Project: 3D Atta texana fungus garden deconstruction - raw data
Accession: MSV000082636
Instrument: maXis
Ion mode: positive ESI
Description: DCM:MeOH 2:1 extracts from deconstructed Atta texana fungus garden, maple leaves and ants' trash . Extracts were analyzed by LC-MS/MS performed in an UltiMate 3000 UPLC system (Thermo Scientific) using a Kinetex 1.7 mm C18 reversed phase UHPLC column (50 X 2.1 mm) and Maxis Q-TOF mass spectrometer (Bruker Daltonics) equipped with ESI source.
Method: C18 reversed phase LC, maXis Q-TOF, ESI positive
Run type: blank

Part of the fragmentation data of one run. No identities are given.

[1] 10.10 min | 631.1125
Mass	relative abundance (%)
137.0611	4.6
560.1440	5.3
561.2329	5.8
564.4498	4.4
631.1055	100.0

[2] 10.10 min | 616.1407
Mass	relative abundance (%)
149.0453	10.9
167.0547	39.3
168.0556	20.8
169.0517	26.9
222.0855	9.3
239.0943	63.0
240.0947	47.9
241.0916	55.9
242.0931	19.6
285.0094	28.1
286.0090	33.2
287.0079	54.1
288.0072	21.6
299.0595	27.9
300.0612	34.1
301.0572	56.7
302.0590	31.7
303.0558	15.0
304.0190	9.8
305.0177	17.5
347.9747	9.8
355.0701	27.8
356.0706	59.0
357.0676	100.0
358.0663	77.9
359.0650	43.0
360.0661	10.3
375.0768	9.4
376.0785	10.0
403.9772	9.3
418.0327	12.5
419.9957	10.5
420.9946	25.7
421.9890	23.1
422.9898	12.7
616.1387	94.0

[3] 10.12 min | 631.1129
Mass	relative abundance (%)
163.1589	5.6
225.1471	4.8
286.0158	6.1
404.1166	5.1
543.1454	5.5
631.1135	100.0

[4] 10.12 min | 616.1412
Mass	relative abundance (%)
149.0428	12.1
167.0548	48.9
168.0541	16.5
169.0521	18.2
221.0840	10.5
239.0945	50.4
240.0947	50.0
241.0924	60.1
242.0927	22.9
285.0078	33.6
286.0099	36.9
287.0070	54.6
288.0061	26.2
299.0612	37.8
300.0605	41.0
301.0588	48.0
302.0587	38.6
303.0574	12.5
304.0221	8.8
305.0172	16.5
307.0135	8.7
346.9739	14.3
355.0680	27.3
356.0695	55.5
357.0668	99.1
358.0671	80.0
359.0649	39.1
360.0634	9.0
375.0770	9.8
417.0317	8.7
418.0321	15.0
419.9962	9.7
420.9929	21.2
421.9903	23.3
422.9896	16.8
616.1403	100.0

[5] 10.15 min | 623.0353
Mass	relative abundance (%)
170.0304	6.7
182.1249	5.2
207.9881	5.6
208.9672	8.3
211.9665	5.8
248.9869	7.6
249.1877	5.7
254.9222	7.0
264.9258	5.2
287.9484	10.1
288.9491	6.6
289.9414	5.7
290.9249	8.6
291.9351	6.2
311.9496	7.5
331.9529	21.5
351.9568	16.2
371.9563	9.6
373.9564	5.7
374.0190	5.5
393.9680	21.3
395.9619	6.8
396.9482	6.2
398.9648	6.5
413.9779	16.4
455.9913	20.8
456.9844	6.0
475.9975	22.5
476.9939	7.3
477.9845	43.5
478.9827	6.7
540.0055	100.0
541.0128	9.7
558.0123	24.9
602.0188	11.8
623.0288	79.9

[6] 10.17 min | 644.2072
Mass	relative abundance (%)
124.0498	3.4
150.0480	5.4
167.0530	4.0
176.0663	3.6
181.0728	4.1
226.9564	3.4
237.0793	100.0
238.0794	47.7
239.0742	31.5
255.0956	4.3
258.0524	4.1
300.0685	6.6
302.0499	4.9
304.0224	3.9
304.9932	3.5
313.0950	7.2
355.0717	3.4
641.5342	3.2
642.5381	7.1

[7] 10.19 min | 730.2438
Mass	relative abundance (%)
223.0627	2.4
237.0783	100.0
238.0799	22.8
239.0763	10.9
311.0965	4.3

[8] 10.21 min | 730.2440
Mass	relative abundance (%)
181.0716	2.1
237.0795	100.0
238.0810	18.4
239.0744	12.7
311.1010	6.5
312.1025	2.3

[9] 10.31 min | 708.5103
Mass	relative abundance (%)
147.1179	3.5
187.1502	4.0
327.0697	5.7
364.1707	3.6
383.1444	4.1
433.3535	2.9
439.1997	19.5
440.2198	2.9
495.2662	78.1
496.2675	23.5
497.2621	5.9
548.5092	3.1
551.3278	100.0
552.3328	25.2
553.3289	8.4
607.3875	70.2
608.3923	21.0
609.3959	3.5
663.4540	44.5
664.4543	12.1
665.4409	3.9
665.4896	3.6

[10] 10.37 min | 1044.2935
Mass	relative abundance (%)
149.0448	8.7
167.0547	49.6
221.0815	13.7
225.0443	21.2
239.0935	100.0
240.0928	16.2
241.0923	13.7
299.0616	37.2
300.0583	8.1
355.0693	11.7
359.0244	9.4
415.0394	8.4
418.9942	17.7
476.0001	7.6
478.9634	7.7
534.9719	17.2
535.9761	12.4
549.0178	19.8
552.9766	10.3
594.9371	21.8
595.9366	8.2
608.9897	6.5
610.9922	7.4
668.9583	22.0
669.9516	14.7
670.9613	12.0
683.0079	29.2
684.0059	16.3
685.0041	12.3
757.0212	10.7
758.0242	6.2
759.0344	8.2
771.0818	20.5
772.0762	11.5
804.1288	7.2
846.0943	12.0

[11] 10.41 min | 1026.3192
Mass	relative abundance (%)
223.0658	7.8
225.0459	9.8
239.0897	12.7
297.0823	10.7
299.0648	16.5
300.0627	13.3
355.0716	57.5
356.0716	14.8
357.0633	8.8
359.0281	20.3
360.0389	8.3
371.1005	25.3
372.1077	7.9
373.0948	9.5
415.0325	8.3
429.0855	21.8
430.0878	7.0
433.0845	8.0
445.1235	6.8
467.1009	43.1
468.1038	7.5
469.0969	8.4
503.1103	8.3
507.0956	20.8
508.0931	10.9
509.0898	11.8
541.1215	100.0
542.1274	42.6
543.1216	21.1
544.1121	9.9
583.1028	6.7
615.1429	29.9
616.1411	14.6
617.1360	13.1
1023.2140	18.2
1024.2247	12.8

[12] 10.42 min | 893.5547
Mass	relative abundance (%)
355.0729	2.6
371.1003	2.0
539.2430	100.0
540.2422	42.0
541.2440	9.5
570.2521	2.2
583.2338	3.5
614.2509	2.7
615.2604	33.4
616.2582	9.0
617.2670	2.8
893.5504	23.2

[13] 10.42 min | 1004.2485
Mass	relative abundance (%)
167.0555	9.7
223.0630	14.6
224.0642	6.4
225.0451	9.0
239.0946	8.3
285.0093	12.2
286.0099	5.9
287.0100	7.6
297.0835	5.1
299.0637	32.3
300.0625	20.5
301.0610	16.8
302.0605	4.4
303.0215	4.2
355.0704	83.0
356.0707	50.7
357.0682	54.2
358.0672	21.0
359.0302	30.3
360.0287	25.2
361.0262	24.9
362.0262	8.1
371.1018	34.1
372.1028	25.8
373.0979	28.3
374.0930	10.5
375.0764	6.6
429.0891	22.8
430.0892	18.6
431.0872	23.9
432.0872	11.4
433.0843	4.3
445.1203	10.5
446.1201	9.7
447.1163	9.2
1004.2473	100.0

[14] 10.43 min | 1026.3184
Mass	relative abundance (%)
167.0544	14.6
226.0405	6.7
239.0975	17.9
240.0943	7.5
285.0093	16.4
297.0891	6.5
299.0586	25.1
355.0717	67.8
356.0729	21.9
359.0284	24.8
360.0339	10.6
361.0278	7.8
371.1007	27.0
372.1027	9.1
429.0878	31.0
430.0808	7.1
433.0718	8.2
445.1171	9.9
467.0998	26.1
468.1019	17.6
469.1123	7.4
503.1091	7.3
507.0949	20.2
508.1031	10.4
509.0870	9.6
541.1219	100.0
542.1200	46.1
543.1195	37.0
544.1243	12.3
581.1126	17.0
615.1445	32.2
616.1356	10.9
617.1428	12.6
1022.2103	7.1
1023.2446	9.7
1024.2317	8.3

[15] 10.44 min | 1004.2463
Mass	relative abundance (%)
167.0556	9.3
223.0631	18.7
224.0636	6.7
225.0435	6.9
225.0563	6.6
239.0948	7.0
281.0514	5.1
285.0087	12.5
286.0107	5.1
287.0084	7.0
297.0822	9.9
299.0622	36.9
300.0616	19.7
301.0602	18.9
355.0685	78.3
356.0707	55.8
357.0679	63.9
358.0678	15.8
359.0276	34.2
360.0287	21.1
361.0269	27.1
362.0277	7.2
371.1004	41.2
372.1023	24.1
373.0983	34.5
374.0938	9.9
375.0843	8.6
429.0888	25.8
430.0891	21.7
431.0870	27.4
432.0854	8.4
445.1196	10.5
446.1180	11.1
447.1168	16.6
448.1186	5.1
1004.2438	100.0

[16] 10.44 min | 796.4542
Mass	relative abundance (%)
235.1730	2.8
276.9003	5.2
294.9055	100.0
295.9046	14.9
296.9032	11.8
312.9204	18.3
313.9148	8.6
318.9412	5.2
322.9407	4.0
323.9352	2.5
330.9265	4.5
335.9443	4.3
336.9511	53.6
337.9524	15.8
338.9449	4.4
340.9528	4.7
354.9635	41.0
355.9604	15.3
356.9619	9.3
372.9680	2.7
379.0006	31.5
379.9955	14.8
381.0023	6.6
397.0064	35.5
398.0060	8.5
399.0034	3.0
421.0501	15.5
422.0393	2.8
439.0583	15.7
440.0515	7.5
441.0533	3.0
463.0865	7.7
466.0912	3.3
481.1091	5.5
505.1346	3.7
523.1537	3.7

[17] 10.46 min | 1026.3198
Mass	relative abundance (%)
167.0557	14.0
223.0656	9.0
239.0981	7.4
285.0098	9.2
299.0625	29.4
300.0620	8.1
355.0692	42.4
356.0710	7.3
357.0654	11.9
359.0298	28.4
361.0214	5.8
371.1019	27.2
372.1026	7.3
373.0741	8.3
429.0891	22.6
430.0932	10.3
433.0755	19.3
445.1169	7.8
467.0982	22.6
468.1060	10.6
469.0896	11.0
503.1114	8.7
507.0970	17.5
508.1016	13.5
509.0943	6.9
541.1206	100.0
542.1205	46.1
543.1179	28.2
544.1172	16.9
581.1107	10.1
615.1417	22.1
616.1430	17.1
617.1361	9.3
1022.2289	7.3
1023.2240	7.4
1024.2148	8.6

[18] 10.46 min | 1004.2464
Mass	relative abundance (%)
167.0545	13.7
223.0636	20.3
224.0629	12.4
225.0440	10.2
239.0933	11.8
285.0102	19.5
286.0121	8.4
287.0042	7.9
297.0818	7.8
298.0790	7.3
299.0606	51.2
300.0616	26.9
301.0610	20.2
302.0615	7.1
355.0688	95.1
356.0692	60.5
357.0677	71.1
358.0687	20.8
359.0275	37.6
360.0279	23.5
361.0248	34.8
362.0262	10.4
371.0976	35.8
372.1015	24.6
373.0952	30.0
374.0919	11.8
375.0828	13.8
429.0868	27.1
430.0868	21.8
431.0845	29.3
432.0835	11.5
445.1170	9.9
446.1183	12.2
447.1174	12.6
448.1114	7.9
1004.2405	100.0

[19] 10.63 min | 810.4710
Mass	relative abundance (%)
167.0459	4.8
294.9036	100.0
295.9103	17.9
296.9002	10.5
297.8933	4.9
312.9174	23.5
313.9131	8.9
314.9101	7.0
318.9367	6.9
330.9561	5.2
335.9283	5.6
336.9505	37.0
337.9527	12.4
350.9699	10.8
352.9616	6.7
354.9639	58.7
356.9656	6.4
368.8969	5.3
368.9803	36.2
369.9792	16.0
370.9756	12.6
378.9998	28.4
393.0089	20.0
394.0064	5.5
396.9998	7.7
399.0160	4.5
411.0277	12.5
421.0427	7.0
422.0503	5.1
439.0511	8.2
455.0688	5.2
477.1049	8.9
481.0949	4.5
495.1331	5.1
496.1053	5.4
520.1389	5.0

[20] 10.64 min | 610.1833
Mass	relative abundance (%)
149.0424	8.7
167.0552	39.1
168.0554	7.8
169.0555	2.6
221.0844	9.2
225.0436	11.7
239.0939	73.6
240.0959	16.5
241.0942	5.3
266.9984	6.9
268.9787	3.6
281.0493	10.1
285.0098	50.3
286.0087	15.3
299.0610	51.9
300.0603	16.6
301.0569	8.3
303.0190	18.5
305.0175	4.3
344.9763	11.0
345.9773	3.6
346.9757	2.7
355.0685	100.0
356.0698	34.8
357.0672	18.7
358.0602	4.4
359.0322	3.8
373.0815	11.5
374.0794	4.0
400.9825	4.7
415.0388	9.0
416.0350	4.8
417.0306	3.7
418.9944	20.3
419.9928	7.7
420.9921	6.0

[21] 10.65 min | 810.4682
Mass	relative abundance (%)
142.0482	5.2
142.0820	5.4
294.9043	100.0
295.9023	15.2
296.9077	18.1
312.9164	27.8
313.9137	6.0
314.9141	12.5
318.9438	13.3
336.9569	54.5
337.9452	11.6
338.9516	10.1
350.9691	8.1
354.9650	23.4
355.9751	6.1
356.9571	8.5
368.9771	60.0
369.9732	21.9
370.9894	10.5
378.9978	37.5
380.9998	12.2
393.0147	20.6
396.8181	5.3
397.0092	18.2
398.0168	16.8
399.0276	5.4
411.0265	18.9
412.0248	6.9
421.0462	12.5
435.0540	7.9
439.0464	12.2
440.0565	10.1
453.0764	7.7
454.0811	6.4
455.0787	7.8
695.4556	5.3

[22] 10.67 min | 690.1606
Mass	relative abundance (%)
149.0450	12.0
167.0551	42.2
168.0566	9.7
169.0515	17.1
225.0420	32.1
226.0447	14.7
227.0405	20.1
239.0939	43.5
240.0956	24.0
241.0922	38.1
242.0935	12.3
285.0088	10.7
286.0096	8.1
287.0087	13.3
299.0620	17.9
300.0610	14.9
301.0579	26.0
302.0601	9.7
342.0190	7.4
343.0149	13.7
355.0670	19.3
356.0698	27.4
357.0685	39.0
358.0672	22.7
359.0293	37.4
360.0288	50.2
361.0255	100.0
362.0270	51.2
363.0238	23.0
420.9939	11.4
421.9921	7.7
430.0874	20.1
431.0854	30.6
432.0866	26.2
433.0801	13.6
690.1576	65.3

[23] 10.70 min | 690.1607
Mass	relative abundance (%)
167.0544	39.9
168.0565	16.3
169.0527	21.4
223.0798	12.9
225.0414	37.5
226.0437	21.0
227.0405	28.6
239.0951	49.2
240.0960	34.3
241.0933	37.8
242.0937	10.6
285.0114	14.1
286.0089	11.5
287.0077	13.8
299.0591	15.3
300.0626	13.4
301.0614	18.5
302.0619	11.4
343.0154	13.6
344.0157	10.0
355.0693	15.8
356.0697	23.3
357.0661	44.2
358.0677	31.8
359.0287	47.3
359.0607	12.1
360.0287	48.1
361.0267	100.0
362.0267	53.7
363.0255	25.9
420.9919	12.3
430.0887	19.0
431.0883	33.9
432.0877	28.0
433.0863	15.3
690.1606	85.2

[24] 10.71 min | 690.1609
Mass	relative abundance (%)
167.0550	41.1
168.0565	16.1
169.0542	13.1
225.0431	47.6
226.0431	22.9
227.0413	23.9
239.0956	51.6
240.0970	33.4
241.0922	33.7
242.0937	11.8
285.0106	14.4
286.0107	9.7
287.0070	16.6
299.0634	19.5
300.0617	21.7
301.0591	25.6
302.0639	9.4
305.0188	10.0
343.0143	13.2
355.0695	19.2
356.0694	29.3
357.0683	50.2
358.0704	29.3
359.0281	50.3
360.0287	67.7
361.0270	100.0
362.0264	57.2
363.0247	31.0
420.9933	9.5
421.9921	12.3
429.0856	10.9
430.0879	18.1
431.0872	37.3
432.0882	33.7
433.0831	14.2
690.1591	82.6

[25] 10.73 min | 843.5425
Mass	relative abundance (%)
491.2057	2.1
503.2449	58.9
504.2490	18.5
505.2478	2.5
521.2563	10.8
522.2566	6.4
564.2381	2.3
565.2467	100.0
566.2494	36.3
567.2468	7.0

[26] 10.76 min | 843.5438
Mass	relative abundance (%)
223.0523	2.6
429.0930	2.6
491.2065	2.2
492.2064	3.2
503.2424	62.4
504.2493	19.6
505.2504	6.1
521.2609	24.9
522.2622	3.6
523.2649	2.9
547.2344	2.2
565.2416	100.0
566.2455	35.9
567.2528	7.0
843.5367	13.4

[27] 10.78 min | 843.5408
Mass	relative abundance (%)
97.1058	4.0
150.1366	3.3
188.0643	2.7
245.1202	2.8
273.0304	3.0
273.2343	2.6
491.2022	5.7
503.2436	46.0
504.2582	14.8
505.2587	4.0
521.2542	10.2
522.2570	6.2
565.2458	100.0
566.2465	25.1
567.2536	11.3
568.2435	3.1
798.6149	3.1
843.5336	4.2

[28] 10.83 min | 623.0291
Mass	relative abundance (%)
167.0573	11.3
247.9347	18.5
290.9987	9.9
316.9747	12.0
336.1646	9.9
393.9696	12.7
436.0058	10.1
455.9870	23.1
475.9886	10.6
478.0021	35.5
540.0095	41.1
558.0118	36.0
587.4178	14.2
595.2946	9.8
621.4982	10.6
623.0322	100.0

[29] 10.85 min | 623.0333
Mass	relative abundance (%)
291.9329	13.6
393.9683	10.8
411.9781	11.5
456.0129	11.2
475.9839	11.7
477.9872	12.8
540.0045	71.7
558.0189	11.0
563.4225	9.3
579.5356	12.1
582.9833	9.8
589.5668	9.3
620.4186	12.2
623.0364	100.0

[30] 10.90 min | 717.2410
Mass	relative abundance (%)
167.0528	2.8
237.0782	100.0
238.0777	30.3
239.0802	15.4
311.0945	4.9

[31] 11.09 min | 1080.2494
Mass	relative abundance (%)
223.0644	18.1
224.0686	9.4
239.0989	9.5
240.0927	11.7
285.0172	10.7
287.0099	10.0
296.0964	8.7
297.0865	8.8
299.0619	32.7
300.0582	23.4
301.0580	14.5
302.0662	9.5
355.0680	26.3
356.0695	22.5
357.0690	45.9
358.0682	45.3
359.0305	9.0
359.0639	17.3
360.0248	15.3
361.0249	20.9
362.0269	22.9
363.0195	19.1
371.0989	17.4
372.1024	19.4
373.1019	36.0
374.0898	21.5
375.0980	10.3
429.0855	16.0
430.0871	20.2
431.0855	16.1
432.0891	19.0
447.1219	23.2
448.1118	8.8
1077.2627	85.9
1078.2617	100.0
1080.2609	65.3

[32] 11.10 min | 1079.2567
Mass	relative abundance (%)
167.0560	9.8
223.0630	34.1
225.0506	16.4
226.0435	10.5
239.0910	17.3
285.0045	13.3
286.0109	11.2
297.0824	11.3
299.0607	39.4
300.0611	40.9
301.0613	28.0
355.0695	92.3
356.0683	69.5
357.0661	88.6
358.0692	25.9
359.0299	44.1
359.0675	15.7
360.0289	32.1
361.0215	36.8
371.1021	66.1
372.1008	47.4
373.0957	54.2
374.0894	27.7
375.0775	16.3
429.0881	29.6
430.0913	27.2
431.0909	27.3
432.0884	15.0
433.0796	14.1
445.1193	15.2
446.1183	13.6
447.1152	20.0
448.1174	17.3
449.1124	15.9
1077.2616	100.0
1079.2583	100.0

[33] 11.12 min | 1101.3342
Mass	relative abundance (%)
211.0202	13.4
223.0636	11.1
225.0462	13.0
239.0987	19.6
299.0551	16.5
355.0651	19.1
356.0694	10.4
357.0646	10.5
359.0354	9.2
429.0835	10.0
467.1064	24.2
468.0949	11.6
469.0963	17.7
471.1005	11.7
489.0768	8.0
503.1105	8.5
509.0932	9.1
541.1198	100.0
542.1238	63.8
543.1177	51.3
544.1283	8.0
581.1117	27.5
582.0194	7.8
582.1052	10.7
583.1080	12.3
615.1368	26.3
615.1809	9.2
616.1500	29.3
617.1391	14.9
618.1819	9.2
655.1461	8.1
657.1525	7.9
692.1564	8.2
763.1576	7.2
891.1345	7.6
1097.2633	8.3

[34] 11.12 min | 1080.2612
Mass	relative abundance (%)
167.0567	15.1
169.0502	11.7
223.0639	21.8
225.0580	10.8
239.0937	24.1
285.0070	10.8
299.0607	27.2
300.0609	16.0
301.0611	14.7
302.0667	12.3
355.0702	52.4
356.0727	41.5
357.0673	53.0
358.0667	22.1
359.0269	18.5
359.0627	13.4
360.0347	19.6
361.0266	24.9
362.0230	8.7
371.1026	11.1
372.1003	27.7
373.0997	40.5
374.0972	19.4
375.0921	12.5
376.0842	6.9
415.0340	12.3
429.0862	6.6
430.0889	22.4
431.0835	17.5
432.0907	26.7
433.0887	6.4
445.1200	9.7
448.1198	7.5
1077.2604	80.0
1078.2621	100.0
1080.2573	81.5

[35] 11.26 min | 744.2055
Mass	relative abundance (%)
167.0572	27.7
169.0446	5.4
221.0873	4.7
223.0679	4.3
225.0399	31.4
226.0431	9.3
230.1548	5.0
239.0960	64.5
240.0941	5.9
241.0952	9.0
268.9787	5.3
281.0526	11.1
285.0154	9.9
299.0600	100.0
300.0577	27.2
314.1149	6.2
341.0312	5.4
343.0201	5.0
344.9801	4.8
345.9800	8.5
355.0650	21.6
356.0633	6.9
357.0656	7.1
359.0292	73.2
359.1033	4.5
360.0264	7.1
360.0602	4.4
361.0262	17.5
373.0831	8.9
415.0353	23.3
417.0310	13.7
429.0909	9.2
430.0829	4.6
503.1070	5.1
504.1110	4.4
505.1172	5.7

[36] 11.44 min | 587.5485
Mass	relative abundance (%)
558.0095	0.6
587.5483	100.0

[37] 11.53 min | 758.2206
Mass	relative abundance (%)
147.0664	4.5
149.0444	8.6
167.0542	46.0
168.0544	4.6
221.0814	6.2
223.0635	6.3
225.0419	34.4
226.0436	5.7
239.0933	35.1
240.0977	6.7
241.0940	5.1
281.0498	13.1
282.0469	4.1
285.0064	5.7
299.0597	100.0
300.0606	29.4
301.0609	11.7
341.0169	9.8
343.0025	3.9
344.9749	10.9
355.0679	21.5
356.0705	7.3
357.0656	6.1
359.0260	48.5
360.0232	12.2
361.0211	9.4
415.0341	28.7
416.0330	10.7
417.0336	8.9
418.9944	4.0
429.0848	15.5
430.0863	6.0
431.0821	5.4
503.1075	11.5
504.1030	7.7
505.1044	4.9

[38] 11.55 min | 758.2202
Mass	relative abundance (%)
149.0443	10.8
167.0551	34.0
168.0562	5.2
221.0839	6.7
223.0634	2.7
225.0425	26.6
226.0416	4.4
239.0946	42.1
240.0952	8.1
241.0927	4.1
281.0503	14.5
282.0525	3.6
285.0099	7.2
295.1032	3.5
299.0611	100.0
300.0613	25.5
301.0590	13.0
341.0169	10.2
344.9756	11.9
355.0692	30.8
356.0702	9.3
357.0696	5.1
359.0275	54.6
360.0286	16.8
361.0261	10.4
415.0361	27.4
416.0352	10.7
417.0340	6.9
418.9966	3.5
429.0881	18.9
430.0900	7.4
431.0869	5.3
433.0464	2.6
503.1072	13.6
504.1092	6.1
505.1075	4.5

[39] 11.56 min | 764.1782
Mass	relative abundance (%)
149.0446	18.1
167.0541	63.4
168.0553	28.2
169.0542	19.9
225.0412	35.4
226.0426	20.8
227.0394	21.6
239.0931	55.3
240.0953	29.1
241.0923	29.0
281.0491	13.3
283.0490	14.6
299.0606	100.0
300.0621	76.1
301.0597	90.9
302.0595	30.7
344.9788	11.3
346.9725	15.5
355.0704	24.3
356.0690	17.8
357.0703	29.4
358.0673	14.3
359.0260	46.5
360.0285	37.3
361.0262	65.0
362.0263	23.9
363.0238	12.3
415.0365	13.3
416.0358	16.9
417.0357	28.2
418.0374	19.1
419.0334	11.2
430.0915	10.9
431.0853	16.0
505.1056	17.0
764.1734	59.7

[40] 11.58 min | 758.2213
Mass	relative abundance (%)
147.0652	4.7
149.0443	10.2
167.0548	39.7
168.0551	4.5
221.0841	6.9
223.0624	3.2
225.0428	26.3
226.0431	5.6
239.0945	42.8
240.0951	9.1
241.0935	3.6
281.0502	15.7
282.0518	3.4
285.0094	8.9
299.0619	100.0
300.0622	25.5
301.0594	14.3
341.0179	8.4
344.9762	11.5
345.9766	3.4
355.0704	28.6
356.0705	9.6
357.0670	4.8
359.0280	56.2
360.0289	16.7
361.0273	9.6
415.0372	27.2
416.0377	10.8
417.0357	6.5
418.9961	3.4
429.0894	20.8
430.0896	7.9
431.0870	4.8
503.1103	13.5
504.1098	6.9
505.1080	3.8
